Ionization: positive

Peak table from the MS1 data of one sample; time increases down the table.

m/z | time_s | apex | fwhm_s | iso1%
336.077 | 167 | 6.3e5 | 9 | -
426.009 | 167 | 5.0e5 | 31 | -
505.975 | 167 | 4.4e5 | 13 | -
186.058 | 167 | 3.7e5 | 16 | -
337.981 | 167 | 3.6e5 | 28 | -
195.993 | 167 | 3.3e5 | 13 | -
359.954 | 167 | 2.9e5 | 16 | -
203.983 | 167 | 2.7e5 | 19 | -
169.976 | 167 | 2.1e5 | 22 | -
242.982 | 170 | 1.1e6 | 25 | -
282.910 | 170 | 7.9e5 | 13 | -
223.988 | 170 | 7.9e5 | 13 | -
225.987 | 170 | 7.7e5 | 16 | -
341.934 | 170 | 7.3e5 | 13 | -
278.063 | 170 | 6.4e5 | 19 | -
536.890 | 170 | 6.2e5 | 19 | -
236.957 | 170 | 5.4e5 | 35 | -
243.026 | 170 | 5.1e5 | 22 | -
308.978 | 170 | 5.0e5 | 38 | -
289.980 | 170 | 4.9e5 | 31 | -
167.013 | 170 | 4.8e5 | 16 | -
359.944 | 170 | 4.6e5 | 41 | -
379.967 | 170 | 4.6e5 | 22 | -
239.935 | 170 | 4.4e5 | 44 | -
329.007 | 170 | 4.0e5 | 19 | -
369.929 | 170 | 3.6e5 | 19 | -
166.491 | 170 | 3.2e5 | 25 | -
289.956 | 170 | 3.0e5 | 50 | -
255.231 | 170 | 2.3e5 | 22 | -
145.976 | 170 | 2.3e5 | 22 | -
238.928 | 174 | 1.3e6 | 22 | -
276.987 | 174 | 6.6e5 | 19 | -
325.113 | 174 | 5.6e5 | 16 | -
284.933 | 174 | 5.4e5 | 38 | -
254.949 | 174 | 5.1e5 | 47 | -
184.961 | 174 | 4.9e5 | 22 | -
330.982 | 174 | 4.7e5 | 35 | -
423.090 | 174 | 4.5e5 | 19 | -
280.962 | 174 | 4.0e5 | 25 | -
416.930 | 174 | 4.0e5 | 19 | -
279.954 | 174 | 3.7e5 | 28 | -
238.952 | 174 | 3.6e5 | 31 | -
204.087 | 174 | 3.2e5 | 16 | -
141.958 | 174 | 3.0e5 | 50 | -
333.986 | 174 | 2.9e5 | 60 | -
230.982 | 174 | 2.8e5 | 16 | -
292.959 | 174 | 2.7e5 | 28 | -
216.967 | 174 | 2.6e5 | 13 | -
166.489 | 174 | 2.0e5 | 25 | -
214.003 | 177 | 9.5e5 | 16 | -
186.981 | 177 | 9.2e5 | 35 | -
264.933 | 177 | 7.3e5 | 16 | -
217.003 | 177 | 7.1e5 | 16 | -
286.972 | 177 | 7.0e5 | 38 | -
169.977 | 177 | 6.9e5 | 38 | -
279.159 | 177 | 6.6e5 | 16 | -
113.992 | 177 | 6.3e5 | 19 | -
277.965 | 177 | 6.0e5 | 16 | -
234.956 | 177 | 5.7e5 | 44 | -
454.884 | 177 | 5.6e5 | 41 | -
204.967 | 177 | 5.1e5 | 25 | -
304.891 | 177 | 4.7e5 | 22 | -
432.902 | 177 | 4.7e5 | 16 | -
309.961 | 177 | 4.2e5 | 22 | -
266.244 | 177 | 4.1e5 | 13 | -
281.008 | 177 | 3.4e5 | 47 | -
280.995 | 177 | 3.1e5 | 28 | -
187.957 | 177 | 2.9e5 | 44 | -
307.585 | 177 | 2.6e5 | 16 | -
145.977 | 177 | 2.3e5 | 35 | -
284.911 | 177 | 2.2e5 | 16 | -
300.290 | 177 | 2.1e5 | 28 | -
391.284 | 180 | 9.6e5 | 25 | -
254.949 | 180 | 7.9e5 | 28 | -
304.175 | 180 | 6.5e5 | 22 | -
279.988 | 180 | 6.1e5 | 25 | -
195.993 | 180 | 4.5e5 | 16 | -
186.058 | 180 | 4.1e5 | 35 | -
197.992 | 180 | 3.8e5 | 13 | -
200.972 | 180 | 3.7e5 | 53 | -
258.886 | 180 | 3.4e5 | 16 | -
247.124 | 183 | 7.8e5 | 13 | -
198.097 | 183 | 6.1e5 | 25 | -
213.983 | 183 | 5.5e5 | 13 | -
331.029 | 183 | 3.9e5 | 25 | -
302.063 | 183 | 3.8e5 | 19 | -
163.060 | 183 | 3.3e5 | 142 | -
180.990 | 183 | 3.2e5 | 41 | -
291.946 | 183 | 2.4e5 | 41 | -
198.097 | 183 | 2.2e5 | 63 | -
113.964 | 183 | 1.4e5 | 38 | -
172.956 | 186 | 8.7e5 | 13 | -
325.113 | 186 | 6.7e5 | 35 | -
298.949 | 186 | 5.9e5 | 13 | -
255.232 | 186 | 4.7e5 | 35 | -
239.225 | 186 | 3.8e5 | 19 | -
217.979 | 186 | 2.6e5 | 13 | -
139.774 | 186 | 2.4e5 | 170 | -
297.279 | 186 | 2.1e5 | 31 | -
118.086 | 186 | 1.8e5 | 13 | -
